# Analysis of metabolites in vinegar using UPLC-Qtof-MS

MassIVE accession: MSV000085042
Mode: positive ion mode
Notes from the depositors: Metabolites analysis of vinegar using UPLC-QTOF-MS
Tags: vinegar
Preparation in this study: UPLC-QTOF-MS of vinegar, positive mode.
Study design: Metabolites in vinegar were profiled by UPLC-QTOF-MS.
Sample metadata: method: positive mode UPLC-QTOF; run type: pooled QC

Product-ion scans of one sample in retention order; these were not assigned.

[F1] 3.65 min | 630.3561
peakList = {
    44.049: 3,
    110.058: 4,
    140.068: 18,
    170.086: 5,
    306.086: 8,
    327.287: 100,
    342.086: 9,
    401.344: 7,
    450.283: 4,
    468.301: 40,
    468.326: 5,
    492.311: 8,
    510.328: 37,
    510.356: 5,
    528.302: 4,
    546.316: 43,
    546.377: 5,
    559.363: 11,
    576.318: 29,
    576.347: 14,
    594.348: 56,
    612.352: 9
}

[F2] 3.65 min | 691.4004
peakList = {
    184.076: 4,
    327.285: 31,
    365.324: 5,
    468.320: 5,
    510.303: 16,
    576.316: 7,
    673.335: 11,
    691.397: 100
}

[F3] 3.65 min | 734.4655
peakList = {
    184.069: 21,
    184.082: 6,
    399.258: 9,
    603.337: 19,
    604.382: 12,
    663.466: 18,
    663.507: 4,
    691.405: 23,
    691.430: 41,
    707.450: 100,
    707.476: 12,
    707.517: 4,
    734.468: 30
}

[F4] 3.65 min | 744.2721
peakList = {
    184.073: 6,
    429.089: 13,
    564.243: 29,
    564.265: 19,
    564.286: 44,
    566.285: 29,
    594.268: 20,
    603.296: 20,
    624.238: 20,
    624.272: 41,
    648.342: 41,
    684.302: 53,
    707.468: 11,
    744.278: 100
}

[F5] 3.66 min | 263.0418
peakList = {
    67.054: 3,
    82.995: 15,
    98.972: 23,
    101.007: 100,
    123.039: 23,
    173.011: 5,
    176.072: 17,
    203.023: 77
}

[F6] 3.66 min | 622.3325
peakList = {
    97.024: 2,
    134.055: 3,
    140.066: 4,
    152.070: 9,
    170.079: 8,
    188.091: 3,
    319.263: 2,
    337.275: 100,
    359.107: 2,
    372.287: 2,
    417.236: 2,
    460.285: 4,
    478.299: 22,
    478.318: 3,
    526.303: 6,
    556.301: 25,
    568.297: 9,
    586.312: 12,
    586.342: 8,
    604.318: 5,
    604.343: 3,
    622.335: 2
}

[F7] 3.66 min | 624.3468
peakList = {
    170.079: 8,
    188.087: 9,
    295.099: 8,
    324.094: 11,
    337.274: 47,
    338.295: 7,
    339.291: 100,
    462.307: 30,
    480.304: 17,
    540.321: 12,
    556.305: 16,
    558.309: 15,
    558.335: 19,
    564.268: 14,
    568.303: 24,
    570.345: 21,
    576.323: 9,
    586.316: 13,
    588.326: 16,
    604.343: 7,
    606.343: 14,
    622.360: 7
}

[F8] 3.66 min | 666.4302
peakList = {
    86.095: 1,
    184.073: 50,
    439.216: 1,
    439.233: 1,
    457.234: 2,
    500.263: 2,
    500.287: 1,
    504.312: 2,
    542.281: 15,
    546.301: 4,
    546.343: 2,
    585.465: 1,
    626.306: 16,
    628.336: 1,
    630.332: 3,
    644.303: 2,
    644.339: 2,
    648.346: 2,
    648.373: 1,
    662.324: 6,
    662.344: 5,
    666.438: 100
}

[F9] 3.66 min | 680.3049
peakList = {
    59.062: 2,
    184.073: 21,
    455.183: 13,
    475.222: 6,
    487.302: 5,
    516.239: 2,
    518.245: 11,
    558.246: 41,
    558.275: 12,
    559.266: 5,
    560.270: 100,
    560.305: 3,
    642.282: 12,
    642.311: 4,
    644.290: 8,
    644.321: 4,
    645.345: 4,
    660.295: 9,
    662.304: 2,
    662.324: 5,
    663.447: 23,
    678.292: 18
}

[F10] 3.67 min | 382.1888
peakList = {
    46.063: 5,
    154.081: 19,
    154.086: 9,
    182.081: 100,
    187.060: 17,
    302.116: 4,
    364.189: 24,
    374.256: 15
}

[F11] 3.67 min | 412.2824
peakList = {
    76.037: 13,
    81.067: 2,
    86.093: 2,
    104.106: 15,
    129.070: 7,
    159.110: 8,
    159.120: 3,
    161.136: 13,
    166.059: 8,
    184.074: 100,
    199.144: 15,
    209.137: 9,
    211.148: 15,
    213.161: 3,
    229.150: 10,
    318.200: 19,
    319.243: 34,
    337.261: 47,
    394.218: 4,
    412.280: 36
}

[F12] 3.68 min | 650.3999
peakList = {
    170.080: 2,
    337.273: 100,
    342.087: 3,
    460.283: 21,
    478.292: 44,
    502.282: 4,
    502.302: 4,
    520.297: 13,
    520.318: 8,
    526.289: 6,
    538.304: 8,
    544.301: 4,
    556.305: 40,
    556.339: 3,
    568.304: 11,
    568.333: 3,
    574.298: 2,
    574.330: 5,
    586.317: 36,
    604.326: 33,
    622.336: 25,
    650.409: 3
}

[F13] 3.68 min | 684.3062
peakList = {
    147.063: 1,
    207.030: 2,
    221.083: 8,
    281.058: 2,
    295.108: 4,
    341.013: 5,
    355.073: 14,
    429.088: 47,
    461.201: 6,
    473.192: 2,
    522.253: 2,
    558.237: 3,
    558.262: 10,
    564.264: 100,
    684.312: 30
}

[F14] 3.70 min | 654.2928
peakList = {
    313.273: 24,
    443.341: 8,
    454.293: 2,
    532.300: 7,
    534.254: 100,
    618.285: 48
}

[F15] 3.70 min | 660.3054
peakList = {
    437.191: 2,
    455.206: 6,
    455.220: 6,
    498.261: 11,
    534.251: 11,
    534.264: 21,
    540.267: 100,
    540.293: 23,
    624.273: 4,
    624.296: 10,
    642.311: 15,
    660.307: 46
}

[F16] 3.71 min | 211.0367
peakList = {
    56.964: 98,
    82.050: 4,
    100.991: 100,
    109.078: 14,
    121.080: 5,
    128.985: 60
}

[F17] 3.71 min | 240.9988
peakList = {
    56.966: 4,
    98.974: 100,
    109.038: 8,
    112.048: 2,
    124.086: 4,
    135.081: 6,
    154.041: 22,
    208.030: 13,
    223.970: 11
}

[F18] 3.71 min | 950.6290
peakList = {
    184.075: 11,
    335.258: 55,
    361.272: 94,
    434.197: 17,
    476.273: 30,
    518.288: 100,
    584.291: 30,
    602.304: 20,
    620.318: 21,
    620.339: 62,
    638.318: 35,
    756.529: 8,
    756.585: 30
}

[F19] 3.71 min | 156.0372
peakList = {
    65.036: 5,
    81.048: 4,
    83.063: 1,
    91.054: 55,
    92.060: 3,
    93.044: 1,
    102.045: 5,
    110.069: 6,
    117.057: 5,
    118.066: 100,
    119.073: 94,
    127.015: 3,
    139.022: 2
}

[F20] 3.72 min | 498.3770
peakList = {
    104.106: 55,
    105.109: 21,
    154.042: 42,
    184.079: 100,
    273.254: 11,
    337.267: 37,
    337.295: 25,
    393.301: 40,
    480.331: 88,
    498.371: 45
}

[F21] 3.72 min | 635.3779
peakList = {
    154.035: 6,
    154.047: 3,
    200.043: 32,
    217.029: 5,
    221.155: 5,
    423.324: 32,
    437.034: 14,
    441.330: 9,
    441.352: 16,
    459.348: 54,
    635.381: 100
}

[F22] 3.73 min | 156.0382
peakList = {
    42.034: 1,
    68.050: 1,
    72.079: 2,
    81.069: 1,
    82.057: 3,
    91.054: 44,
    92.062: 3,
    93.042: 2,
    97.076: 2,
    102.045: 3,
    104.047: 7,
    110.071: 3,
    114.065: 1,
    117.057: 12,
    118.065: 92,
    119.072: 100,
    120.071: 1,
    129.045: 3,
    138.100: 1,
    139.007: 2,
    156.042: 10
}

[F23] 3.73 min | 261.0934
peakList = {
    91.054: 7,
    99.091: 2,
    111.091: 1,
    115.009: 1,
    118.064: 45,
    119.072: 41,
    139.010: 2,
    156.038: 100,
    165.100: 2,
    177.100: 1,
    203.063: 1
}

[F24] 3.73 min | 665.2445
peakList = {
    152.074: 5,
    202.043: 8,
    297.126: 6,
    298.104: 9,
    311.257: 9,
    315.102: 22,
    315.132: 100,
    333.107: 23,
    443.149: 91,
    446.288: 27,
    461.166: 7,
    464.302: 27,
    511.194: 16,
    529.177: 11,
    529.201: 7,
    529.221: 32,
    530.188: 14,
    530.213: 22,
    547.237: 10,
    560.309: 10,
    587.213: 52,
    629.239: 27
}

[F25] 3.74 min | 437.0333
peakList = {
    74.934: 2,
    101.008: 8,
    127.095: 10,
    210.000: 12,
    237.996: 100,
    316.990: 15,
    419.029: 29,
    437.036: 38
}

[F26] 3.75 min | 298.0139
peakList = {
    70.066: 1,
    73.044: 4,
    74.928: 11,
    88.074: 4,
    98.973: 3,
    154.039: 10,
    172.007: 9,
    191.984: 6,
    237.989: 6,
    256.260: 3,
    265.017: 9,
    266.022: 50,
    274.276: 41,
    281.051: 12,
    282.052: 100
}

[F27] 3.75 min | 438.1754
peakList = {
    107.051: 11,
    133.062: 100,
    227.103: 14,
    255.097: 5,
    331.092: 11,
    367.123: 14
}

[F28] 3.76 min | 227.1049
peakList = {
    74.070: 1,
    84.999: 8,
    118.064: 24,
    119.070: 8,
    137.014: 4,
    139.031: 1,
    141.007: 4,
    154.039: 100,
    164.026: 5,
    181.049: 17,
    192.033: 4
}

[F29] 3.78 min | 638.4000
peakList = {
    133.097: 2,
    184.071: 17,
    263.198: 14,
    281.212: 2,
    531.399: 4,
    531.424: 3,
    549.436: 25,
    549.459: 6,
    567.441: 100,
    585.455: 37
}

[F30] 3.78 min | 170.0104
peakList = {
    56.964: 100,
    65.037: 5,
    67.054: 4,
    69.030: 5,
    69.070: 17,
    70.062: 15,
    71.051: 8,
    79.053: 3,
    81.031: 5,
    83.049: 11,
    93.059: 37,
    97.046: 9,
    97.064: 25,
    100.993: 9,
    111.094: 19,
    119.073: 3,
    124.059: 3,
    153.124: 7
}
